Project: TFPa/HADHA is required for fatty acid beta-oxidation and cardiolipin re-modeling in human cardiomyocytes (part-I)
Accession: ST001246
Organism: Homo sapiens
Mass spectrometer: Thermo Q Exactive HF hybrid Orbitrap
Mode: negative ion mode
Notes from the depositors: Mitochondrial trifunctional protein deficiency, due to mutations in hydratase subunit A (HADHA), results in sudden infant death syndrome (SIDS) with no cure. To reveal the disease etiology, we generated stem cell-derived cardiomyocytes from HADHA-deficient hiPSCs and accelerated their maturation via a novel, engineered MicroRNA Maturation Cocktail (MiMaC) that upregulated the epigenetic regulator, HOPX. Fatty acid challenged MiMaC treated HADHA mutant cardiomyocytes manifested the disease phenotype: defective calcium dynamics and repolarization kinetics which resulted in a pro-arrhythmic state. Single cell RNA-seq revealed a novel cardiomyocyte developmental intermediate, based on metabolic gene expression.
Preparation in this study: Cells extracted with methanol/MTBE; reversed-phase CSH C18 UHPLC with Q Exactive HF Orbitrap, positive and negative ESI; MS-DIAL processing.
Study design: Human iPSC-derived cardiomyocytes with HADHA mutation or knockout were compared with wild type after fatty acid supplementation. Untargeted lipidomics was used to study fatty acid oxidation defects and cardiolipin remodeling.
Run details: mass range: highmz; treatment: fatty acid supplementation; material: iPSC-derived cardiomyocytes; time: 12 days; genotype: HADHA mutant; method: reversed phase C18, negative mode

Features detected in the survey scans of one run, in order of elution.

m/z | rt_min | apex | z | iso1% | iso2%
1495.109 | 5.24 | 1.8e5 | - | - | -
1613.167 | 5.24 | 1.6e5 | 1 | 56 | -
1370.051 | 5.24 | 1.6e5 | 1 | 49 | -
1959.320 | 5.24 | 1.6e5 | 1 | 90 | -
1441.088 | 5.24 | 1.6e5 | 1 | 64 | 32
1719.226 | 5.24 | 1.4e5 | 2 | 179 | -
1583.220 | 5.24 | 1.4e5 | 1 | 108 | -
1260.020 | 5.24 | 1.2e5 | 1 | 112 | -
1724.264 | 5.24 | 1.1e5 | - | - | -
1989.873 | 5.24 | 8.0e4 | - | - | -
1986.832 | 5.24 | 8.0e4 | - | - | -
1370.975 | 5.24 | 7.5e4 | 1 | 116 | 33
1239.809 | 5.24 | 7.2e4 | - | - | -
1706.713 | 5.24 | 6.4e4 | - | - | -
1336.915 | 5.24 | 6.2e4 | 1 | 39 | -
1427.033 | 5.24 | 5.8e4 | - | - | -
1707.219 | 5.24 | 5.2e4 | - | - | -
1751.230 | 5.24 | 5.0e4 | 2 | 167 | -
1754.765 | 5.24 | 4.7e4 | 2 | 142 | -
1446.308 | 5.25 | 1.2e5 | 2 | 253 | -
1458.125 | 5.25 | 7.9e4 | - | - | -
1962.325 | 5.25 | 6.8e4 | - | - | -
1221.827 | 5.25 | 6.2e4 | 1 | 79 | 40
1391.517 | 5.25 | 6.2e4 | 1 | 38 | -
1262.319 | 5.25 | 5.9e4 | - | - | -
1626.939 | 5.25 | 4.7e4 | - | - | -
1508.196 | 5.25 | 3.6e4 | - | - | -
1381.000 | 5.25 | 3.4e4 | - | - | -
1293.866 | 5.25 | 2.8e4 | - | - | -
1383.026 | 5.25 | 2.8e4 | - | - | -
1625.578 | 5.25 | 2.6e4 | - | - | -
1448.252 | 5.25 | 1.3e5 | - | - | -
1426.033 | 5.25 | 6.9e4 | - | - | -
1764.266 | 5.25 | 4.4e4 | - | - | -
1722.762 | 5.25 | 4.4e4 | - | - | -
1746.722 | 5.25 | 4.4e4 | - | - | -
1392.019 | 5.25 | 4.0e4 | - | - | -
1545.156 | 5.25 | 3.2e4 | - | - | -
1723.767 | 5.26 | 1.3e5 | - | - | -
1759.218 | 5.26 | 7.7e4 | 2 | 107 | -
1992.414 | 5.26 | 1.8e5 | - | - | -
1369.053 | 5.26 | 1.8e5 | - | - | -
1961.318 | 5.26 | 1.2e5 | - | - | -
1431.021 | 5.26 | 1.1e5 | - | - | -
1585.206 | 5.26 | 1.0e5 | 1 | 105 | -
1452.054 | 5.26 | 9.6e4 | - | - | -
1460.051 | 5.26 | 9.3e4 | 1 | 96 | -
1448.212 | 5.26 | 9.2e4 | - | - | -
1537.106 | 5.26 | 8.0e4 | - | - | -
1749.747 | 5.26 | 7.2e4 | - | - | -
1292.051 | 5.26 | 5.5e4 | - | - | -
1732.727 | 5.26 | 5.1e4 | 2 | 183 | -
1627.952 | 5.26 | 4.5e4 | - | - | -
1542.130 | 5.27 | 1.8e5 | 1 | 121 | 72
1335.909 | 5.27 | 1.2e5 | - | - | -
1471.024 | 5.27 | 1.0e5 | - | - | -
1662.208 | 5.27 | 9.5e4 | - | - | -
1209.737 | 5.27 | 9.3e4 | 1 | 76 | -
1762.760 | 5.27 | 8.0e4 | 2 | 151 | -
1638.178 | 5.27 | 7.9e4 | 1 | 94 | -
1556.104 | 5.27 | 7.5e4 | 1 | 109 | -
1486.052 | 5.27 | 6.6e4 | - | - | -
1615.101 | 5.27 | 6.3e4 | 1 | 114 | -
1967.395 | 5.27 | 6.2e4 | - | - | -
1421.003 | 5.27 | 2.7e4 | - | - | -
1521.128 | 5.28 | 7.8e4 | - | - | -
1746.212 | 5.28 | 7.3e4 | - | - | -
1571.176 | 5.28 | 1.8e5 | 1 | 102 | -
1466.093 | 5.28 | 1.1e5 | - | - | -
1494.021 | 5.28 | 9.4e4 | - | - | -
1422.030 | 5.29 | 1.4e5 | - | - | -
1472.266 | 5.29 | 1.2e5 | 1 | 86 | -
1322.063 | 5.29 | 1.1e5 | 1 | 69 | -
1624.152 | 5.29 | 1.0e5 | - | - | -
1995.374 | 5.29 | 1.0e5 | 1 | 126 | 74
1626.157 | 5.29 | 9.3e4 | 1 | 51 | -
1247.849 | 5.29 | 6.3e4 | 1 | 60 | -
1497.141 | 5.29 | 5.9e4 | - | - | -
1665.196 | 5.29 | 4.5e4 | - | - | -
1510.154 | 5.30 | 1.2e5 | - | - | -
1425.024 | 5.30 | 1.0e5 | - | - | -
1395.067 | 5.30 | 8.3e4 | 1 | 87 | -
1537.165 | 5.31 | 6.6e4 | - | - | -
1969.361 | 5.31 | 5.6e4 | 1 | 96 | -
1494.122 | 5.31 | 4.7e4 | - | - | -
1319.886 | 5.31 | 3.7e4 | 1 | 87 | -
1393.977 | 5.31 | 3.1e4 | 2 | 137 | -
1925.424 | 5.31 | 2.9e4 | - | - | -
1677.186 | 5.32 | 2.6e4 | - | - | -
1498.288 | 5.33 | 1.2e5 | 1 | 97 | -
1482.311 | 5.33 | 1.1e5 | 1 | 96 | 51
1483.266 | 5.33 | 9.7e4 | - | - | -
1287.830 | 5.33 | 9.5e4 | 1 | 73 | -
1481.869 | 5.33 | 8.4e4 | 1 | 94 | -
1361.928 | 5.33 | 7.6e4 | 1 | 103 | 53
1594.119 | 5.33 | 6.7e4 | - | - | -
1300.054 | 5.33 | 4.9e4 | 1 | 63 | -
1546.099 | 5.33 | 4.7e4 | 1 | 61 | -
1861.392 | 5.33 | 4.7e4 | 1 | 99 | -
1273.869 | 5.33 | 4.6e4 | - | - | -
